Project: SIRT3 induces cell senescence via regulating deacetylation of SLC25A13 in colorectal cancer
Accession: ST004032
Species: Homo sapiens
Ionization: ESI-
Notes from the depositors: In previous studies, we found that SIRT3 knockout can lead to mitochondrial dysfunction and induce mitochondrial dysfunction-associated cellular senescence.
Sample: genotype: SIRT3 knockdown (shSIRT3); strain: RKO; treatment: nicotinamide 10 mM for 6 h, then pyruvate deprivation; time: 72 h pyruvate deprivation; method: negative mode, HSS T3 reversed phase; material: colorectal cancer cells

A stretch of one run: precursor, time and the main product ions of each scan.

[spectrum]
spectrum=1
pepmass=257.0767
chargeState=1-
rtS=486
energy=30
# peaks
80.049[4]; 96.044[6]; 98.059[2]; 111.043[2];
124.039[52]; 125.034[38]; 132.028[2]; 142.049[5];
154.049[4]; 167.044[55]; 168.049[3]; 184.060[4];
214.070[12]; 257.077[100]

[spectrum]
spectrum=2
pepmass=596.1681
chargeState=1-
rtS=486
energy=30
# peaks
78.957[100]; 96.968[36]; 134.045[84]; 139.090[18];
150.041[67]; 162.117[17]; 195.004[22]; 226.262[17];
267.071[19]; 272.088[25]; 282.082[16]; 299.015[16];
328.042[60]; 347.386[17]

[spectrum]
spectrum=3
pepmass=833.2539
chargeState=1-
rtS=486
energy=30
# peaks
78.957[2]; 135.029[7]; 150.040[41]; 151.024[5];
151.044[1]; 267.072[39]; 268.076[3]; 282.083[100];
283.067[8]; 283.090[3]

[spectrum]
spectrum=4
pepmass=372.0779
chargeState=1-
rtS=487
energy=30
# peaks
60.991[9]; 78.957[42]; 88.986[100]; 96.968[21];
125.045[7]; 128.033[21]; 150.040[7]; 151.024[12];
160.025[20]; 171.005[5]; 211.000[6]; 282.082[7];
283.065[12]; 338.135[5]

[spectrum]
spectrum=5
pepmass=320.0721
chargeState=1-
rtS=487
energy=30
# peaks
61.987[100]; 78.957[7]; 96.968[5]; 102.054[2];
125.034[8]; 128.034[2]; 146.044[2]; 150.040[10];
195.005[17]; 198.124[4]; 242.114[2]; 282.083[14]

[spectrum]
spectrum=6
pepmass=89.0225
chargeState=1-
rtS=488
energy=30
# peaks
59.012[1]; 60.991[13]; 71.012[4]; 87.007[3];
89.023[100]

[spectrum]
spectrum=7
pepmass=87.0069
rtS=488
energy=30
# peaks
59.012[4]; 59.753[2]; 62.865[1]; 67.628[13];
67.633[14]; 77.741[2]; 87.007[100]

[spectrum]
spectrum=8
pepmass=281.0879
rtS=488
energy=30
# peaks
68.024[2]; 133.014[5]; 135.029[7]; 150.040[100];
281.088[14]

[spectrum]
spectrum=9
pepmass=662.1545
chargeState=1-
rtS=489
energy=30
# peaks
78.957[94]; 96.968[21]; 125.034[6]; 128.033[10];
254.077[6]; 275.106[15]; 277.122[7]; 309.094[28];
357.088[34]; 389.060[53]; 390.062[5]; 564.179[9];
644.145[5]; 662.154[100]

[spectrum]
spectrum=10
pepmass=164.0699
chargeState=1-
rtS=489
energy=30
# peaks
72.007[29]; 91.053[2]; 103.053[1]; 147.043[100];
148.047[9]; 164.070[76]

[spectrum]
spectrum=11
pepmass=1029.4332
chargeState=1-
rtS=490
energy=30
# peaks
82.041[4]; 83.012[10]; 85.039[12]; 87.007[4];
88.039[19]; 126.054[3]; 142.049[19]; 187.107[5];
266.150[4]; 355.197[49]; 356.201[5]; 738.339[100];
739.341[21]; 1029.433[19]

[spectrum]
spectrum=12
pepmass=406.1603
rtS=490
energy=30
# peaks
68.003[2]; 72.007[3]; 78.957[4]; 96.968[14];
128.033[2]; 138.978[1]; 143.044[3]; 147.043[16];
160.006[2]; 164.070[100]; 165.073[7]; 241.082[3]

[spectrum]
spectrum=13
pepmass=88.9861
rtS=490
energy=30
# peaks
59.012[16]; 60.991[100]; 71.012[26]; 72.992[5];
87.007[24]; 88.986[56]

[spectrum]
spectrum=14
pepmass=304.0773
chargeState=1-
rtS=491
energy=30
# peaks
61.987[100]; 67.931[16]; 78.957[9]; 96.968[2];
125.034[2]; 154.987[1]; 226.012[1]; 274.140[2]

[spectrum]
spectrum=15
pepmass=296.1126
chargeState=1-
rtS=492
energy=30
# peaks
72.007[3]; 91.053[2]; 101.023[17]; 144.080[16];
147.043[16]; 149.059[6]; 150.040[4]; 164.056[13];
164.070[100]; 165.073[8]; 174.091[3]; 206.081[22];
207.084[2]; 236.092[2]

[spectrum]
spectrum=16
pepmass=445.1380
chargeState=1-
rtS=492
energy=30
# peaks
74.023[14]; 99.055[9]; 128.033[57]; 143.044[87];
146.044[9]; 160.006[19]; 179.045[24]; 210.087[24];
254.077[35]; 272.088[62]; 288.065[15]; 306.075[100];
307.078[9]; 445.138[22]

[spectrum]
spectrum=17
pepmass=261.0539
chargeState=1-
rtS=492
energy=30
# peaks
58.028[15]; 74.023[34]; 97.039[15]; 99.054[16];
112.038[20]; 124.039[14]; 127.049[23]; 140.070[42];
155.081[72]; 165.065[53]; 183.076[95]; 215.066[17];
227.066[100]; 261.054[47]

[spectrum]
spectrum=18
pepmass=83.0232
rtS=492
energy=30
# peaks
66.957[4]; 83.023[100]

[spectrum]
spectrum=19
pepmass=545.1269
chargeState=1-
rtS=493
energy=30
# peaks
78.957[6]; 96.968[1]; 125.034[100]; 126.037[3];
176.994[2]; 195.005[11]; 293.042[3]; 321.048[5];
419.085[15]; 420.088[2]; 545.127[22]

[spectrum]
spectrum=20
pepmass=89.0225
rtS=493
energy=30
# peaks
59.012[2]; 60.991[6]; 71.012[3]; 87.007[2];
89.023[100]

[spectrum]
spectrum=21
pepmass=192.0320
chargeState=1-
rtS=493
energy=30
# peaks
71.012[5]; 90.932[5]; 102.947[3]; 105.000[3];
114.054[100]; 115.057[4]; 149.070[2]; 158.044[6];
192.032[10]

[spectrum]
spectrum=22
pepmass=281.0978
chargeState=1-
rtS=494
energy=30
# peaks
61.987[96]; 88.039[3]; 133.014[6]; 150.040[100];
218.102[4]

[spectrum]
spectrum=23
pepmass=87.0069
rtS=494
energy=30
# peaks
59.012[14]; 67.973[29]; 87.007[100]

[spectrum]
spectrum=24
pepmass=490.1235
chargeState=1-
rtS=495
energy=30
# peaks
78.957[3]; 103.918[3]; 129.921[29]; 148.940[4];
158.961[2]; 168.981[2]; 241.003[9]; 270.006[7];
271.014[100]; 272.020[22]; 304.011[4]; 346.054[2];
372.034[2]; 490.125[5]

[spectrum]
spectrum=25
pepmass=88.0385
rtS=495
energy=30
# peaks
59.012[46]; 60.991[100]; 71.012[46]; 88.038[44]

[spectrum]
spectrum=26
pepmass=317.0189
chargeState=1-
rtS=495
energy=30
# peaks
96.968[11]; 103.918[9]; 114.054[12]; 116.927[12];
129.921[65]; 148.940[9]; 156.065[8]; 241.004[9];
269.009[10]; 270.006[30]; 271.013[100]; 272.021[51];
303.015[18]; 304.011[17]

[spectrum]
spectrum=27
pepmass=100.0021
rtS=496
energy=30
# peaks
53.918[2]; 57.033[31]; 58.033[2]; 59.012[9];
59.023[2]; 71.012[3]; 72.991[100]; 73.028[18];
73.995[2]; 76.065[2]; 83.012[2]; 100.002[95]

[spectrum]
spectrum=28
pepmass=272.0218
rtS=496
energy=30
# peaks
88.038[13]; 128.033[8]; 129.921[17]; 130.086[4];
130.922[4]; 143.044[11]; 159.968[4]; 169.989[10];
183.112[4]; 226.016[5]; 242.011[11]; 255.134[6];
270.006[100]; 272.021[55]

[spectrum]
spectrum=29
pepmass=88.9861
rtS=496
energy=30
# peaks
59.012[35]; 60.991[100]; 71.012[82]; 87.007[39];
88.986[38]

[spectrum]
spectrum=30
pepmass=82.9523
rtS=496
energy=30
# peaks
66.957[4]; 67.670[3]; 67.675[2]; 82.952[100]

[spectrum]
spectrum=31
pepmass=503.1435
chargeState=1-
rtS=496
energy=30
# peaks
74.023[7]; 128.033[30]; 143.044[41]; 160.006[14];
177.032[6]; 179.044[14]; 210.087[13]; 254.077[17];
272.088[26]; 288.065[6]; 304.059[6]; 306.075[100];
307.078[8]; 503.144[10]

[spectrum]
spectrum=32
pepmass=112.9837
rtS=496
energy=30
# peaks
52.017[2]; 57.033[1]; 58.028[1]; 68.994[100];
69.033[15]; 70.028[2]; 71.012[4]; 71.023[5];
72.007[8]; 72.991[5]; 85.028[12]; 86.023[16];
96.007[20]; 112.984[5]

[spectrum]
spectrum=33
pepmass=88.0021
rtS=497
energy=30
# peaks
59.012[45]; 60.991[100]; 71.012[54]; 88.002[48]

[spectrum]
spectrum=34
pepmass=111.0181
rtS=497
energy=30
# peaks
65.996[3]; 67.028[2]; 68.012[21]; 111.018[100]

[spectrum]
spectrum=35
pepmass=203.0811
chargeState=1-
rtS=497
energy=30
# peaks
72.007[25]; 74.023[33]; 116.049[85]; 117.052[5];
129.057[1]; 130.064[2]; 142.064[23]; 143.068[2];
157.076[1]; 159.091[25]; 160.095[2]; 174.075[1];
186.054[5]; 203.081[100]

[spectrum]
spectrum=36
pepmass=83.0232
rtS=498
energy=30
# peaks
66.957[3]; 68.000[1]; 83.023[100]

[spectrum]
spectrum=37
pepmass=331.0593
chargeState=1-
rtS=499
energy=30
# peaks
57.974[100]; 96.968[2]; 130.085[1]; 156.065[1];
181.060[2]; 295.128[1]; 331.060[1]

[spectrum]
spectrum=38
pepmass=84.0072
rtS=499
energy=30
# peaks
57.033[29]; 57.992[87]; 68.056[20]; 68.954[100];
70.023[20]; 70.026[18]

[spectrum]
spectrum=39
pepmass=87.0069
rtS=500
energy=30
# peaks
59.012[3]; 65.048[3]; 87.007[100]

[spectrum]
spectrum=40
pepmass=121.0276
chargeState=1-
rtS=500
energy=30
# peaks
65.013[1]; 66.033[1]; 67.028[1]; 79.028[2];
82.016[1]; 93.033[1]; 94.028[17]; 95.023[1];
108.020[1]; 121.028[100]

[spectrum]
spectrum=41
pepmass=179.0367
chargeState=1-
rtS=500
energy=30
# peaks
69.886[1]; 72.991[36]; 73.027[2]; 75.007[46];
79.956[2]; 85.028[4]; 90.996[2]; 94.028[1];
103.918[3]; 109.039[1]; 131.033[11]; 134.987[5];
161.044[2]; 179.037[100]

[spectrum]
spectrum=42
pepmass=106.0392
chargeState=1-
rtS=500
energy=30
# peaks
64.005[3]; 64.017[10]; 65.013[28]; 65.997[18];
79.028[1]; 87.923[4]; 103.918[1]; 106.039[100]

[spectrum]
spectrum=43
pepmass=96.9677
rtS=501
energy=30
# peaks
78.957[100]; 96.968[18]

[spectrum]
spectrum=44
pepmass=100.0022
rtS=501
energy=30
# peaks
55.017[4]; 57.033[31]; 58.028[2]; 59.012[9];
71.012[4]; 72.991[82]; 73.028[18]; 76.073[2];
100.002[100]

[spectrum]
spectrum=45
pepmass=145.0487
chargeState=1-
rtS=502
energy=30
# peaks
81.033[9]; 83.048[90]; 84.052[8]; 99.080[5];
101.059[100]; 101.950[3]; 102.033[6]; 102.054[8];
102.062[6]; 118.039[6]; 119.023[2]; 127.039[2];
128.034[2]; 145.049[42]

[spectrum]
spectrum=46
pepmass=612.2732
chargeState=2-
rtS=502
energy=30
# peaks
87.007[30]; 113.022[5]; 114.054[65]; 126.054[9];
142.049[31]; 265.166[5]; 283.176[27]; 290.087[37];
507.327[6]; 551.317[6]; 612.272[100]; 934.461[26];
935.464[14]; 1110.499[5]

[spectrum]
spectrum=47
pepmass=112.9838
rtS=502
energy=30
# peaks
58.028[1]; 68.994[100]; 69.033[9]; 69.997[1];
70.028[1]; 71.012[2]; 71.023[5]; 72.007[5];
85.027[8]; 86.023[6]; 96.007[8]; 112.984[5]

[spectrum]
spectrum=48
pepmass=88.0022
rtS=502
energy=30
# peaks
59.012[32]; 60.991[100]; 71.012[57]; 88.002[34]

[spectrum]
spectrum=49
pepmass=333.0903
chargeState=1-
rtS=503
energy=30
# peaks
74.005[34]; 78.957[8]; 102.054[9]; 114.054[49];
128.033[15]; 146.044[30]; 174.037[39]; 186.059[10];
211.122[12]; 243.096[24]; 245.111[100]; 246.114[10];
269.077[8]; 315.064[9]

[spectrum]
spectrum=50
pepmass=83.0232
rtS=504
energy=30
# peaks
66.957[3]; 68.000[1]; 69.003[1]; 83.023[100]

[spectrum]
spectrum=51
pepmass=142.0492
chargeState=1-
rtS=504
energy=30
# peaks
97.133[4]; 99.043[8]; 100.038[4]; 114.054[12];
142.049[100]

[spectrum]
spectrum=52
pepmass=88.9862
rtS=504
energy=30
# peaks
59.012[77]; 60.991[39]; 71.012[100]; 87.007[77];
88.986[20]

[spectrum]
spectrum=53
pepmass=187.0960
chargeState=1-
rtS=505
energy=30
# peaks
59.012[7]; 61.987[20]; 97.064[5]; 99.924[23];
115.919[12]; 116.927[8]; 125.095[86]; 126.099[6];
141.866[100]; 143.070[6]; 143.937[7]; 159.877[68];
169.085[5]; 187.096[72]

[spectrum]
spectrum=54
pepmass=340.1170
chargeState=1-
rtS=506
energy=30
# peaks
61.987[100]

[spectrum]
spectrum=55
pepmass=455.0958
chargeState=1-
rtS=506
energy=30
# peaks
78.957[49]; 96.968[100]; 138.978[4]; 199.000[16];
212.081[3]; 213.015[15]; 241.072[6]; 255.087[10];
455.096[38]

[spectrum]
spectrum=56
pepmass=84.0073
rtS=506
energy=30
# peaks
57.033[14]; 57.992[89]; 68.954[86]; 84.007[100]

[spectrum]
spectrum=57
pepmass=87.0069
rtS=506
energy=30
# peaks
59.012[5]; 87.007[100]

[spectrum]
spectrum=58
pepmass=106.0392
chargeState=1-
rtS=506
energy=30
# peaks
64.005[4]; 64.017[11]; 65.013[29]; 65.997[18];
79.028[2]; 87.923[3]; 89.924[1]; 103.918[1];
106.039[100]

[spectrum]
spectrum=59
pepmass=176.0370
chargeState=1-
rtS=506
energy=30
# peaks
57.033[2]; 70.028[3]; 82.028[1]; 84.044[32];
98.023[100]; 99.026[2]; 128.033[91]; 129.037[4];
132.047[6]; 176.037[69]

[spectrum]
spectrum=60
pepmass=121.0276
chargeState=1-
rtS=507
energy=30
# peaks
65.013[1]; 65.997[1]; 66.033[1]; 67.028[1];
79.028[2]; 82.015[1]; 93.033[1]; 94.028[17];
108.020[2]; 121.028[100]

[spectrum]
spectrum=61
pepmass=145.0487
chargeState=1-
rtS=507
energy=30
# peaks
68.026[25]; 81.033[5]; 83.048[83]; 99.080[6];
101.059[100]; 101.950[4]; 102.033[20]; 102.054[12];
102.061[5]; 115.919[4]; 118.027[4]; 118.039[17];
119.023[11]; 145.049[56]

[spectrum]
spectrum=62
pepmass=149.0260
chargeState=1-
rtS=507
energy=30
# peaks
57.033[5]; 65.013[6]; 65.996[5]; 67.028[6];
101.023[33]; 106.039[7]; 107.022[5]; 108.043[5];
121.028[32]; 122.034[5]; 123.019[5]; 133.013[6];
134.022[6]; 149.026[100]

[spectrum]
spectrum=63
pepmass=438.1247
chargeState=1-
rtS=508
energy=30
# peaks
61.987[100]; 78.957[1]; 96.968[4]; 143.045[1];
160.840[2]; 306.076[2]; 330.034[1]

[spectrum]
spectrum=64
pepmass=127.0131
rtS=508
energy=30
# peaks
58.028[6]; 77.029[4]; 82.028[42]; 83.048[5];
84.044[8]; 85.028[9]; 85.039[32]; 86.023[23];
100.039[7]; 110.023[9]; 115.972[6]; 127.013[100]

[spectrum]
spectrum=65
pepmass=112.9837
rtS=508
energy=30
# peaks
68.994[100]; 69.033[8]; 71.012[2]; 71.023[4];
72.007[4]; 85.027[5]; 86.023[4]; 96.007[6];
112.984[5]

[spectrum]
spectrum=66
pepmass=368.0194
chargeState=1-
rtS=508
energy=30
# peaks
78.957[100]; 96.968[44]; 140.010[3]; 192.041[8];
195.005[6]; 236.031[7]; 237.063[1]; 324.031[5];
330.033[4]; 368.019[35]

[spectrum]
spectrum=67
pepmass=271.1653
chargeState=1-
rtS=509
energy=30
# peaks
62.983[18]; 99.924[100]; 128.033[32]; 130.085[23];
143.044[100]; 224.936[23]; 227.139[28]

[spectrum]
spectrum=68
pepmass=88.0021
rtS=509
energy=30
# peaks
59.012[48]; 60.991[100]; 62.999[4]; 71.012[56];
75.956[5]; 88.002[31]

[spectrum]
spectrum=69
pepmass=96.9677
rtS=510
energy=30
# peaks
78.957[100]; 79.955[1]; 96.968[17]

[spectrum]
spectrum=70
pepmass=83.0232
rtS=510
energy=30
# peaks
66.957[3]; 68.869[1]; 83.023[100]

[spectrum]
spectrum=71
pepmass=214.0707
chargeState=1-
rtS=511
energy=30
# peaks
57.033[9]; 61.987[20]; 98.059[11]; 99.043[11];
108.043[6]; 112.038[6]; 122.892[82]; 124.038[20];
126.054[51]; 168.885[16]; 170.044[32]; 170.080[15];
186.896[100]; 214.070[16]

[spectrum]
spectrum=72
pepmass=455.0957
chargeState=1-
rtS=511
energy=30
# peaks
78.957[45]; 96.968[100]; 138.978[4]; 199.000[15];
212.082[3]; 213.016[13]; 241.072[6]; 255.087[9];
455.096[35]

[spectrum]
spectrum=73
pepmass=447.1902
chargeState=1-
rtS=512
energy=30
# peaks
74.023[13]; 87.054[7]; 104.033[28]; 129.065[42];
136.038[5]; 141.101[8]; 301.977[8]; 331.178[5];
343.181[6]; 360.158[9]; 385.189[18]; 417.180[58];
418.180[6]; 447.190[100]

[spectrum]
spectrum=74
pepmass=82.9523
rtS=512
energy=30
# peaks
66.957[4]; 67.858[3]; 82.952[100]

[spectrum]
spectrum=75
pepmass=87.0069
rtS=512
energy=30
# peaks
73.257[2]; 87.007[100]

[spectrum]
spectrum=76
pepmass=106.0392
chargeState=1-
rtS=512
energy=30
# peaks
64.005[4]; 64.018[10]; 65.013[29]; 65.997[11];
70.024[1]; 79.028[1]; 87.923[2]; 89.924[1];
106.039[100]

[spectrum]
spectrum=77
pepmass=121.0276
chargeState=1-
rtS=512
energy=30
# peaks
61.986[1]; 65.012[1]; 66.033[1]; 67.028[1];
79.028[2]; 82.015[1]; 93.033[1]; 94.028[17];
108.020[1]; 121.028[100]

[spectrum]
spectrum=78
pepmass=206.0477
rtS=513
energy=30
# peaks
63.961[12]; 76.968[10]; 79.956[12]; 86.023[72];
98.059[80]; 101.923[11]; 114.018[11]; 125.871[23];
142.049[78]; 157.861[17]; 162.981[20]; 164.037[62];
191.024[47]; 206.048[100]

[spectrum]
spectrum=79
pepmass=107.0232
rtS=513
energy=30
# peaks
64.005[13]; 64.018[2]; 65.013[100]; 65.997[57];
77.901[1]; 79.028[2]; 89.924[2]; 90.008[7];
103.918[2]; 107.023[24]

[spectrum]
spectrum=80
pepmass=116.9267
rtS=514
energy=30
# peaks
59.012[5]; 71.048[3]; 72.007[2]; 73.028[81];
74.023[6]; 74.031[3]; 90.008[3]; 99.007[7];
99.924[14]; 100.924[2]; 116.927[100]

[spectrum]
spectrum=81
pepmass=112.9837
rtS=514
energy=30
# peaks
58.028[1]; 68.994[100]; 69.033[8]; 71.012[1];
71.023[5]; 72.007[4]; 72.991[1]; 85.028[6];
86.023[6]; 96.007[5]; 112.984[5]

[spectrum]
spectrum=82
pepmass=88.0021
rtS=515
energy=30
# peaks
59.012[49]; 60.991[100]; 70.052[14]; 71.012[65];
88.002[50]

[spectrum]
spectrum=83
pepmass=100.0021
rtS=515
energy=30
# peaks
57.033[37]; 58.018[2]; 59.012[11]; 64.069[2];
69.940[3]; 71.012[3]; 72.991[50]; 73.028[20];
83.012[3]; 83.053[2]; 91.904[2]; 100.002[100]

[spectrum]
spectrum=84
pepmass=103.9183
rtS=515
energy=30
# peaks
59.012[7]; 72.007[1]; 72.991[18]; 75.007[15];
87.924[2]; 103.918[100]

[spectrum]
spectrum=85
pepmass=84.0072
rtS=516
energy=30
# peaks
57.992[73]; 62.074[17]; 68.954[100]; 84.007[81]

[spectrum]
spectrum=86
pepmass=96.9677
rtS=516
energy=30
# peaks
78.957[100]; 79.956[1]; 96.968[18]

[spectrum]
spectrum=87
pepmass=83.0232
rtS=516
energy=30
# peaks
66.957[2]; 83.023[100]

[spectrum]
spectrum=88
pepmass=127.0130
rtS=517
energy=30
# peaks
56.979[6]; 57.973[5]; 82.028[49]; 82.994[8];
83.048[7]; 84.043[23]; 85.028[5]; 85.039[37];
86.023[20]; 87.981[5]; 127.013[100]

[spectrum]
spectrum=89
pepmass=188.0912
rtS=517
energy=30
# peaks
61.987[19]; 99.924[12]; 100.952[11]; 115.919[9];
116.070[8]; 116.927[6]; 126.099[3]; 141.866[100];
143.937[3]; 144.101[12]; 144.941[4]; 144.958[5];
159.877[62]; 188.091[48]

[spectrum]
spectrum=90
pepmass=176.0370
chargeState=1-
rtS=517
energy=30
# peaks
98.059[100]; 99.062[2]; 99.924[2]; 105.044[2];
134.034[3]; 134.044[2]; 141.866[3]; 147.962[5];
148.041[2]; 149.033[3]; 149.044[2]; 150.029[3];
150.065[2]; 176.034[15]

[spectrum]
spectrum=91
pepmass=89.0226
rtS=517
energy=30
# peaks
59.012[2]; 60.991[6]; 71.012[2]; 87.007[3];
89.023[100]
